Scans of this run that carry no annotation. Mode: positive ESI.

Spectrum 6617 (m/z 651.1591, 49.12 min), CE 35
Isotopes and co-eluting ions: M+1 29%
mz,intensity
271.107,999
433.232,53
519.132,639
565.171,63

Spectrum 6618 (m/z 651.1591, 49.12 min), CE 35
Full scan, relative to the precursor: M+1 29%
mz,intensity
271.096,999
272.191,142
433.132,52
475.153,44
519.143,631
520.121,162
565.136,69

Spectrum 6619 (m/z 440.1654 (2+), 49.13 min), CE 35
mz,intensity
146.877,120
259.216,41
277.219,59
301.441,50
311.067,161
323.123,79
366.031,999
366.805,52
374.512,665
375.204,437
393.142,50
401.492,163
402.313,185
408.213,162
421.342,73
422.204,46
431.077,874
455.298,68
569.251,49
584.401,80
585.278,231
748.390,50
749.473,49

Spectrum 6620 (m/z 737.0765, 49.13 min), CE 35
mz,intensity
271.116,999
433.132,50
489.199,53
519.167,622
651.110,155

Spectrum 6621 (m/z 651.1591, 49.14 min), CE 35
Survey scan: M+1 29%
mz,intensity
271.076,999
272.070,916
273.113,238
404.013,41
434.091,44
476.207,56
519.203,269
520.169,880
521.209,408
566.193,75
567.179,47

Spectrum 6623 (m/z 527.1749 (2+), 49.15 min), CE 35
mz,intensity
311.159,117
410.329,72
444.347,82
453.304,793
462.292,999
489.207,178
518.299,229
743.241,102

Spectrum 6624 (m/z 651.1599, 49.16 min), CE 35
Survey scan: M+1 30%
mz,intensity
271.096,999
272.105,62
433.128,42
519.165,678
520.173,66
565.111,67

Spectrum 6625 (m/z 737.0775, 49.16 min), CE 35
mz,intensity
271.106,999
433.215,43
489.253,46
519.166,584
651.160,157

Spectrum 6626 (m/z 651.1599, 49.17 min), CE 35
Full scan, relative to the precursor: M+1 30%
mz,intensity
271.079,999
272.068,827
273.071,319
476.216,65
519.165,253
520.131,830
521.217,514
566.194,47
567.186,53

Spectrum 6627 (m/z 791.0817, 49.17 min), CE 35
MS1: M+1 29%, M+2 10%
mz,intensity
385.141,58
417.068,60
426.274,78
434.862,81
438.066,96
439.078,106
450.198,92
456.053,80
468.882,87
485.939,107
487.140,172
528.134,51
554.903,58
572.568,241
573.218,999
585.034,58
590.077,58
615.117,47
631.981,49
668.089,59
669.100,372
673.949,46
704.209,465
705.143,440
728.356,87
729.161,155
772.074,134
773.128,349

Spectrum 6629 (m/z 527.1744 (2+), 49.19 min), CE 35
mz,intensity
311.092,110
410.230,59
444.301,65
453.329,853
462.280,999
489.285,212
518.234,225
595.270,49
743.234,125

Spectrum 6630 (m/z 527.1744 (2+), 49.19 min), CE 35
mz,intensity
311.195,83
397.347,44
410.564,70
444.409,87
453.470,885
454.428,64
462.417,999
463.295,59
489.460,213
518.218,153
518.897,117
743.241,67

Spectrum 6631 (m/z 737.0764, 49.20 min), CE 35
mz,intensity
271.093,999
433.204,47
489.245,52
519.132,588
651.202,144

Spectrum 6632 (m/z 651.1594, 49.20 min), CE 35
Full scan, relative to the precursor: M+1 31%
mz,intensity
271.104,999
272.081,755
273.146,314
434.213,46
435.262,51
519.128,247
520.172,660
521.147,537
565.887,56
567.234,60

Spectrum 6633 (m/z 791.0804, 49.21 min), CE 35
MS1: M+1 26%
mz,intensity
435.153,46
438.159,83
439.082,83
467.794,52
469.091,87
486.295,47
487.152,114
498.014,45
520.921,71
555.044,72
572.114,135
573.099,999
614.805,40
661.218,51
668.106,72
669.126,449
674.165,87
675.072,91
704.180,165
705.096,399
728.317,66
729.041,184
746.867,131
772.315,184
773.172,294

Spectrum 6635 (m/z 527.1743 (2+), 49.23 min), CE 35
mz,intensity
311.185,111
379.166,46
410.195,71
444.251,82
453.141,937
453.839,66
462.138,999
462.805,72
489.203,252
518.147,303
595.280,61
743.244,111

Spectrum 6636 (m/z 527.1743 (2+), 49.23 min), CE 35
mz,intensity
311.095,105
410.178,64
444.219,52
453.327,904
462.311,999
489.183,169
489.799,63
518.167,230
518.811,72
595.182,41
743.253,87
744.319,47

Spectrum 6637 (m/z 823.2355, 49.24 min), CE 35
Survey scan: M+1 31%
mz,intensity
271.080,565
433.137,84
519.152,999
575.224,68

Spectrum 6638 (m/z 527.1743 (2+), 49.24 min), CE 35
mz,intensity
311.179,81
397.426,42
410.387,66
453.495,724
454.400,44
462.507,999
489.431,180
518.476,219
743.318,44

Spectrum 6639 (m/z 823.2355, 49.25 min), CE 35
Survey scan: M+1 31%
mz,intensity
271.102,510
272.183,50
433.088,69
519.165,999
520.140,118
575.253,59

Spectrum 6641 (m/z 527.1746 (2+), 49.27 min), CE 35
mz,intensity
311.100,158
410.133,71
424.185,41
444.098,84
453.158,940
453.859,68
462.124,999
462.773,57
489.156,270
518.207,345
595.249,71
743.226,140

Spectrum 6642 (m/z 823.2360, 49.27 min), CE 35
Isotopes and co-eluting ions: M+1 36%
mz,intensity
271.074,612
433.130,87
519.158,999
575.295,67

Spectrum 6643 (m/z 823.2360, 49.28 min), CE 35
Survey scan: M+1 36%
mz,intensity
271.050,485
433.144,75
519.138,999
520.191,67
575.244,57

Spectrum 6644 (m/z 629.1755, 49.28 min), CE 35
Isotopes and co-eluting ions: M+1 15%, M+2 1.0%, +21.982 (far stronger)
mz,intensity
270.817,140
283.737,140
291.279,140
458.465,157
463.301,288
473.345,187
481.961,187
495.503,221
498.899,217
510.586,133
514.367,183
524.512,141
525.837,176
531.846,242
539.934,140
546.090,158
553.304,173
554.793,999
555.486,152
558.451,132
563.373,234
563.975,254
580.734,366
585.611,229
591.055,255
593.545,132
611.444,950
619.770,280

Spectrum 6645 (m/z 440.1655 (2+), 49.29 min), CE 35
mz,intensity
147.026,90
181.073,71
277.019,79
311.136,210
312.093,43
366.492,582
375.401,442
402.475,144
422.437,66
431.547,999
569.271,188
570.253,131
585.190,155
586.257,121

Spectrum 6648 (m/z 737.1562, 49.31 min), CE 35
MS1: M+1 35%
mz,intensity
271.131,999
489.182,68
519.130,637
520.253,44
651.171,123

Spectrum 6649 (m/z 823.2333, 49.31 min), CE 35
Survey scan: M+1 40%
mz,intensity
271.072,578
433.141,88
519.145,999
575.310,68

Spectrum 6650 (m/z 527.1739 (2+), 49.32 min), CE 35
mz,intensity
311.174,101
388.223,44
410.156,109
444.215,77
453.148,859
453.816,66
462.137,999
462.810,52
489.140,276
518.207,285
595.221,44
725.274,48
743.155,124

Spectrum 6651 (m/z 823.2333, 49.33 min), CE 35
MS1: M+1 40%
mz,intensity
271.100,500
433.150,70
519.176,999
575.211,63

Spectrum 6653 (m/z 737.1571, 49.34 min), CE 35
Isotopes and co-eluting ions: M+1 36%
mz,intensity
271.116,999
489.160,50
519.225,537
651.153,107

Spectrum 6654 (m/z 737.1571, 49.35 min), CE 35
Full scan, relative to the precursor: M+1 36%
mz,intensity
271.120,999
272.169,56
489.225,64
519.168,592
520.203,52
651.187,113

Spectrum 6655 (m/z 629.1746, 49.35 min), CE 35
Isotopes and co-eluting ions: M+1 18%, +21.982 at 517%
mz,intensity
219.161,98
309.292,234
329.254,91
333.296,213
345.418,91
381.360,225
420.320,105
429.091,91
436.413,105
451.245,127
469.438,113
479.127,98
481.323,108
500.872,83
509.123,98
545.379,196
553.293,98
554.524,642
555.250,394
562.582,105
563.537,806
564.367,104
569.644,167
590.900,255
601.086,85
611.307,999
619.484,209
620.684,105

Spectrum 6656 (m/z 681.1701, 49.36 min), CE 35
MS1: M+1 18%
mz,intensity
286.151,96
301.111,999
549.143,543
595.207,65

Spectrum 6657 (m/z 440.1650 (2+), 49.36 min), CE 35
mz,intensity
146.984,56
162.959,47
181.059,150
259.111,43
277.118,65
285.183,55
310.356,46
311.131,377
366.199,704
375.224,719
402.167,137
408.290,56
422.321,48
431.218,999
569.261,549
585.282,145
603.230,73

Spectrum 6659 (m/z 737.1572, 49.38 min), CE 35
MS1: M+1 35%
mz,intensity
271.097,999
489.173,46
519.160,510
651.122,112

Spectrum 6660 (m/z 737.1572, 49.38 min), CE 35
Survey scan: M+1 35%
mz,intensity
271.107,999
489.201,49
519.169,565
651.138,106

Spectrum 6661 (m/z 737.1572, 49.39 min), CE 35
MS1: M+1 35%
mz,intensity
271.127,999
272.159,797
273.173,126
490.231,82
519.191,272
520.195,700
521.278,189
606.207,41
652.222,181
653.299,55

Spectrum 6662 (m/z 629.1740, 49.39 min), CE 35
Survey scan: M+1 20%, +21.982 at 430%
mz,intensity
285.215,119
311.328,103
318.392,114
357.228,102
358.284,159
425.509,108
426.310,91
451.463,166
461.699,91
467.570,187
482.386,130
499.401,209
501.909,114
518.029,91
525.774,131
537.194,119
541.806,97
555.278,108
563.754,512
570.819,141
584.575,191
585.434,209
590.166,97
592.452,91
599.260,91
610.539,341
611.419,999
619.435,467

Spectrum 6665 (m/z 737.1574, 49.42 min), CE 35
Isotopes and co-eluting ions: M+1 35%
mz,intensity
271.088,999
272.089,811
273.178,70
434.203,46
476.252,42
490.191,58
519.151,227
520.165,689
521.143,101
606.183,81
652.146,158
694.133,44
720.173,44

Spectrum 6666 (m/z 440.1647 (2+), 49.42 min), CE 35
mz,intensity
147.015,83
162.957,45
181.008,171
259.185,48
277.103,47
285.343,106
293.080,41
311.068,485
312.131,51
323.310,60
361.222,115
366.333,838
375.301,999
393.507,44
402.377,285
408.467,83
422.394,56
431.250,833
431.875,219
569.279,518
570.285,158
585.167,103
603.229,75
749.407,42

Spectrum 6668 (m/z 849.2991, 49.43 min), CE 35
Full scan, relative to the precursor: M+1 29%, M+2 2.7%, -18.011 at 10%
mz,intensity
323.264,100
432.001,245
470.350,258
472.247,140
476.360,260
489.061,126
521.032,193
535.062,999
537.238,525
547.467,193
570.502,126
582.148,99
583.550,220
585.647,145
601.547,193
673.559,365
677.532,153
700.398,236
717.131,179
773.397,153
786.129,127
787.103,247
805.216,180
813.237,153
817.628,193
825.766,600
831.192,858
832.159,193

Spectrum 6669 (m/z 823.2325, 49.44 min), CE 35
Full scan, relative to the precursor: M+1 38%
mz,intensity
271.092,500
272.079,320
273.113,44
433.094,58
434.064,49
519.172,482
520.184,999
521.274,204
576.277,108

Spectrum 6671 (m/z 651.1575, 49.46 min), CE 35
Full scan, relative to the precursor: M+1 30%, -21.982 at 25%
mz,intensity
271.140,999
433.141,50
519.155,637
565.146,58

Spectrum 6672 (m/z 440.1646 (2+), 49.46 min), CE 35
mz,intensity
146.960,75
162.904,55
180.982,92
259.152,41
277.128,70
285.143,59
301.190,56
311.097,315
361.202,141
366.079,593
366.898,62
371.345,42
375.049,623
375.786,59
393.336,59
402.084,187
408.179,51
422.163,55
431.213,999
501.295,51
568.670,103
569.310,390
570.214,69
585.261,165
603.363,55

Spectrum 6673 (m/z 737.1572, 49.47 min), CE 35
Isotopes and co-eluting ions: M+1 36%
mz,intensity
271.090,999
272.104,773
273.193,127
434.255,45
490.291,45
519.176,220
520.133,562
521.262,156
605.258,40
606.185,178
607.202,54
651.562,54
652.218,135
653.184,58

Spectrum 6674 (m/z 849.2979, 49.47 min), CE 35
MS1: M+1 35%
mz,intensity
323.339,266
337.229,210
341.207,606
470.414,375
519.588,528
525.032,210
534.590,500
535.450,960
537.035,586
564.689,465
615.312,213
624.646,209
628.746,246
683.498,265
714.684,191
716.233,601
718.798,228
719.436,443
759.650,338
767.553,301
769.551,514
787.070,228
803.297,260
813.337,680
819.418,228
830.418,227
831.426,999
839.917,319

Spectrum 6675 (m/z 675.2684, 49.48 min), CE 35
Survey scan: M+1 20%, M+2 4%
mz,intensity
210.965,114
212.931,133
285.175,186
397.457,150
409.676,106
440.195,440
440.858,845
450.398,114
453.098,123
471.217,114
486.255,196
491.241,96
493.363,114
545.510,105
553.145,227
554.492,132
569.238,141
573.045,169
582.233,263
586.932,123
601.017,193
616.713,114
631.479,359
643.440,400
656.632,999
657.412,249
659.498,404
667.158,105

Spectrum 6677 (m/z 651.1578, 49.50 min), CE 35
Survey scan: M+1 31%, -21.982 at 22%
mz,intensity
271.116,999
433.144,58
475.164,43
519.161,661
565.073,59

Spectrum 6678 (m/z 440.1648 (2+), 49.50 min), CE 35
mz,intensity
147.029,61
181.042,95
259.161,81
310.429,129
311.201,247
361.204,148
366.140,868
366.792,90
371.276,125
374.528,280
375.162,502
375.784,154
379.270,55
392.604,77
393.248,63
402.012,280
402.816,53
408.125,113
421.381,50
422.221,80
431.095,999
431.751,70
501.264,98
568.281,62
569.246,350
570.447,83
585.183,59
603.193,53

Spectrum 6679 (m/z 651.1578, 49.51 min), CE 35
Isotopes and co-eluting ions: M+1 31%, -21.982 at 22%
mz,intensity
271.135,999
272.118,137
433.170,49
475.142,43
519.160,662
520.134,140
565.050,60

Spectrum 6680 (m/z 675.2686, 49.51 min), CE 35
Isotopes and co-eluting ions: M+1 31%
mz,intensity
245.050,185
270.949,666
311.148,260
313.024,185
345.256,161
384.292,338
440.314,893
465.563,183
524.941,209
544.620,609
545.616,185
553.055,175
557.112,362
579.310,158
583.488,221
608.615,230
609.734,209
615.215,422
629.066,298
635.400,393
638.761,908
642.314,197
643.470,197
646.321,382
650.318,151
656.710,940
657.557,999
658.978,173

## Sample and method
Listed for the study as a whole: Petroselinum crispum, blank sample
Instrument: LTQ-FT (Thermo Fisher Scientific)
Sample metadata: organism: Petroselinum crispum; cultivar: Paramount; tissue: root; treatment: cultivation shelf grown, 15N labeled
Dataset: LC-MS analysis of parsley
Repository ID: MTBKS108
